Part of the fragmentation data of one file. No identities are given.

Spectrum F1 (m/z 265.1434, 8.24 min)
peak_mz <- c(229.122, 183.116, 201.128, 133.100, 247.134, 143.080, 211.112, 105.068, 155.074, 131.080, 131.055, 168.071, 168.092, 173.130, 157.091, 128.054, 230.126, 219.138, 141.068, 91.051, 145.100, 129.067)
h <- c(100, 69, 68, 54, 39, 32, 25, 24, 23, 22, 22, 21, 21, 20, 20, 18, 18, 17, 14, 14, 14, 14)
